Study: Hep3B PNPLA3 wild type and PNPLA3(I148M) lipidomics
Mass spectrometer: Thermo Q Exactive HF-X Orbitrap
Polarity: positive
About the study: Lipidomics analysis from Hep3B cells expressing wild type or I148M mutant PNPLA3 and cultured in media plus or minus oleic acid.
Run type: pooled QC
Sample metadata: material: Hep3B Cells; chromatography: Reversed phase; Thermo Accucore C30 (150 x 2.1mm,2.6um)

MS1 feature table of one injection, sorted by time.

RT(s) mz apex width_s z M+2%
804 786.233 6.1e5 6 1 -
805 818.606 4.0e6 19 1 -
805 944.558 8.0e5 4 - -
805 713.656 6.5e5 66 - -
806 1323.044 8.5e5 5 1 51
806 785.232 7.0e5 10 - -
807 1106.756 1.4e6 8 1 25
807 657.593 1.2e6 28 - -
807 1349.058 1.2e6 9 1 55
807 729.659 1.1e6 15 - -
807 1309.835 9.4e5 6 - -
807 742.542 6.0e5 4 - -
808 704.578 6.1e5 28 - -
808 708.609 5.6e5 23 - -
808 849.619 5.5e5 16 - -
809 563.464 7.5e6 6 1 5
809 1103.939 3.6e6 5 1 33
809 558.509 2.8e6 6 1 13
809 579.438 2.3e6 6 1 -
809 523.472 1.8e6 6 1 -
809 691.526 1.3e6 6 - -
810 1129.955 4.7e6 5 1 32
810 806.568 2.9e6 10 1 -
810 1310.839 7.6e5 5 - -
811 745.621 6.3e6 16 1 14
811 285.242 3.9e6 6 1 -
811 986.714 7.7e5 7 1 -
811 723.511 7.5e5 12 - -
812 605.454 6.6e6 9 1 -
812 706.538 3.0e6 20 1 -
812 1375.074 8.6e5 20 1 52
812 719.650 6.6e5 54 - -
813 1155.971 6.6e6 7 1 35
813 549.487 4.3e6 10 1 -
813 537.535 1.6e6 64 - -
813 848.616 1.1e6 19 - -
813 1151.015 6.5e5 7 1 -
813 1171.946 6.0e5 6 - -
813 1097.767 5.7e5 5 - -
813 1080.740 3.1e6 7 1 24
813 672.525 9.9e5 77 - -
813 1102.723 5.6e5 4 - -
814 1205.987 1.6e6 7 1 -
814 688.551 1.2e6 4 1 -
814 846.600 8.9e5 8 - -
814 607.457 6.5e5 10 - -
815 862.631 3.9e6 17 - -
815 655.469 3.2e6 7 1 22
816 820.584 7.0e6 7 1 -
816 313.273 4.7e6 13 1 -
816 1232.002 2.1e6 8 1 37
816 617.513 1.3e6 7 1 -
816 287.237 6.1e5 8 - -
817 361.273 1.4e6 7 1 -
817 600.468 1.3e6 83 - -
817 751.594 1.2e6 16 - -
817 934.637 8.1e5 7 - -
817 780.941 7.6e5 22 - -
817 768.337 6.8e5 18 - -
818 311.258 5.6e6 16 1 6
818 643.529 3.4e6 8 1 -
818 524.540 3.0e6 6 1 -
818 863.634 2.2e6 16 - -
818 780.551 1.4e6 22 1 -
818 592.538 1.1e6 10 - -
818 1177.031 6.3e5 12 - -
818 703.655 6.2e5 73 - -
819 1258.018 2.3e6 7 1 28
819 617.550 9.9e5 9 - -
819 214.446 9.7e5 17 - -
819 1557.164 7.3e5 11 1 -
819 653.550 7.2e5 7 - -
819 1564.133 7.2e5 6 1 -
819 625.519 6.2e5 5 - -
819 1532.158 5.7e5 12 - -
819 654.553 5.5e5 8 - -
820 681.485 6.3e6 9 1 14
820 702.543 5.8e6 9 1 11
820 1544.163 1.4e6 9 1 -
820 1389.090 8.4e5 15 - -
820 593.513 8.4e5 8 - -
820 1427.102 5.6e5 13 - -
821 629.550 5.9e6 7 1 -
821 792.551 5.5e6 8 1 -
821 797.653 3.7e6 18 1 16
821 591.534 2.6e6 10 - -
821 1540.131 1.7e6 5 1 56
821 1502.116 1.1e6 8 1 58
821 1528.131 8.3e5 7 1 -
821 740.556 7.9e5 13 - -
821 1401.088 6.8e5 19 1 -
821 1570.177 5.9e5 14 1 -
822 834.598 6.1e6 19 1 -
822 728.559 3.4e6 10 - -
822 1132.772 2.9e6 7 1 22
822 1363.074 9.3e5 14 1 41
822 1582.178 9.1e5 9 1 43
822 700.607 7.4e5 38 - -
822 766.572 7.2e5 14 1 -
823 803.625 2.0e6 14 - -
